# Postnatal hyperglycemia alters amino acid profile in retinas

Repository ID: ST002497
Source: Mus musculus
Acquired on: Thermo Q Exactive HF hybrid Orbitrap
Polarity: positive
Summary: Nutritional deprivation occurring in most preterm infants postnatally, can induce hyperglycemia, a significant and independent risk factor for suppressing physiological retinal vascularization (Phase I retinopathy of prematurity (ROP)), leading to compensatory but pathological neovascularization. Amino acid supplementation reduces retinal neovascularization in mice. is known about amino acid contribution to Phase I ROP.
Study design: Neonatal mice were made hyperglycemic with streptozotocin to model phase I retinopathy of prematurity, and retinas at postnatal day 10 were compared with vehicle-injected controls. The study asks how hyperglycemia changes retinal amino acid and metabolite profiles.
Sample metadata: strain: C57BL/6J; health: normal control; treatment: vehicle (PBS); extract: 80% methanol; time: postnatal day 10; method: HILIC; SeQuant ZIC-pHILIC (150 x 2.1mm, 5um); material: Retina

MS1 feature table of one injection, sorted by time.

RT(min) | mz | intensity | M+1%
2.95 | 292.1905 | 3.5e4 | -
2.95 | 952.3942 | 3.1e4 | -
2.98 | 168.0387 | 1.8e5 | -
2.98 | 258.1489 | 1.8e5 | 23
2.98 | 360.9775 | 1.3e5 | -
2.98 | 163.0308 | 1.3e5 | -
2.98 | 224.0193 | 1.1e5 | -
2.98 | 497.3427 | 9.5e4 | -
2.98 | 222.7854 | 8.3e4 | -
2.98 | 241.1538 | 6.8e4 | -
2.98 | 203.1276 | 5.4e4 | -
2.98 | 392.2791 | 5.3e4 | -
2.98 | 237.0855 | 5.3e4 | -
2.98 | 246.1699 | 5.2e4 | -
2.98 | 240.2310 | 5.2e4 | -
2.98 | 564.3586 | 5.0e4 | -
2.98 | 396.3106 | 4.8e4 | -
2.98 | 255.9746 | 4.7e4 | -
2.98 | 195.1378 | 4.6e4 | -
2.98 | 128.0620 | 4.3e4 | -
2.98 | 239.9620 | 4.2e4 | -
2.98 | 144.1382 | 4.1e4 | -
2.98 | 211.1326 | 4.1e4 | -
2.98 | 494.3244 | 3.8e4 | -
2.98 | 904.7857 | 3.7e4 | -
2.98 | 461.6216 | 3.4e4 | -
2.98 | 151.1116 | 3.2e4 | -
2.98 | 107.0706 | 3.0e4 | -
3.00 | 370.2948 | 3.4e5 | 23
3.00 | 222.1125 | 2.2e5 | -
3.00 | 216.1956 | 2.0e5 | -
3.00 | 217.1006 | 2.0e5 | -
3.00 | 239.0349 | 1.7e5 | -
3.00 | 279.1334 | 8.9e4 | -
3.00 | 130.0321 | 8.5e4 | -
3.00 | 394.2951 | 7.5e4 | -
3.00 | 267.1810 | 6.6e4 | -
3.00 | 192.1016 | 6.4e4 | -
3.00 | 215.0958 | 5.8e4 | -
3.00 | 158.0745 | 5.4e4 | -
3.00 | 518.3215 | 5.2e4 | -
3.00 | 237.0907 | 4.6e4 | -
3.00 | 204.1381 | 4.6e4 | -
3.00 | 239.8922 | 4.5e4 | -
3.00 | 227.1640 | 4.4e4 | -
3.00 | 628.3149 | 3.9e4 | -
3.00 | 230.2479 | 3.6e4 | -
3.00 | 227.1751 | 3.4e4 | -
3.00 | 279.2509 | 3.3e4 | -
3.00 | 86.0971 | 3.3e4 | -
3.00 | 144.1019 | 3.1e4 | -
3.02 | 358.9795 | 2.8e5 | -
3.02 | 124.0871 | 2.6e5 | -
3.02 | 253.9791 | 2.5e5 | -
3.02 | 368.2791 | 2.5e5 | 20
3.02 | 372.3104 | 1.6e5 | 22
3.02 | 183.1015 | 1.5e5 | -
3.02 | 218.1385 | 1.1e5 | -
3.02 | 476.3066 | 1.0e5 | -
3.02 | 303.1732 | 9.8e4 | -
3.02 | 272.2578 | 9.4e4 | -
3.02 | 237.1238 | 7.4e4 | -
3.02 | 257.1060 | 6.9e4 | -
3.02 | 253.0458 | 5.6e4 | -
3.02 | 204.1230 | 5.3e4 | -
3.02 | 520.3327 | 5.2e4 | -
3.02 | 198.1487 | 4.8e4 | -
3.02 | 165.0278 | 4.7e4 | -
3.02 | 89.0715 | 4.5e4 | -
3.02 | 207.1241 | 4.5e4 | -
3.02 | 342.2482 | 3.4e4 | -
3.02 | 353.4275 | 3.1e4 | -
3.02 | 176.0705 | 3.0e4 | -
3.05 | 324.0831 | 1.6e5 | -
3.05 | 210.0575 | 9.1e4 | -
3.05 | 234.1491 | 8.2e4 | -
3.05 | 186.1489 | 5.6e4 | -
3.05 | 224.0912 | 5.1e4 | -
3.05 | 356.2792 | 3.8e4 | -
3.05 | 123.1171 | 3.7e4 | -
3.05 | 232.1332 | 3.4e4 | -
3.07 | 233.1105 | 2.1e5 | -
3.07 | 282.0725 | 1.7e5 | -
3.07 | 175.0899 | 1.7e5 | -
3.07 | 180.1017 | 1.4e5 | -
3.07 | 173.1106 | 6.5e4 | -
3.07 | 198.1851 | 6.4e4 | -
3.07 | 170.1175 | 3.0e4 | -
3.09 | 266.1721 | 9.4e4 | -
3.09 | 279.1701 | 7.6e4 | -
3.09 | 366.2634 | 6.8e4 | -
3.09 | 343.2951 | 6.8e4 | -
3.09 | 281.0444 | 6.7e4 | -
3.09 | 323.2059 | 6.1e4 | -
3.09 | 211.1229 | 5.9e4 | -
3.09 | 169.1222 | 5.5e4 | -
3.09 | 429.1878 | 4.5e4 | -
3.09 | 325.1215 | 3.6e4 | -
3.09 | 205.1221 | 3.2e4 | -
3.09 | 217.1544 | 3.1e4 | -
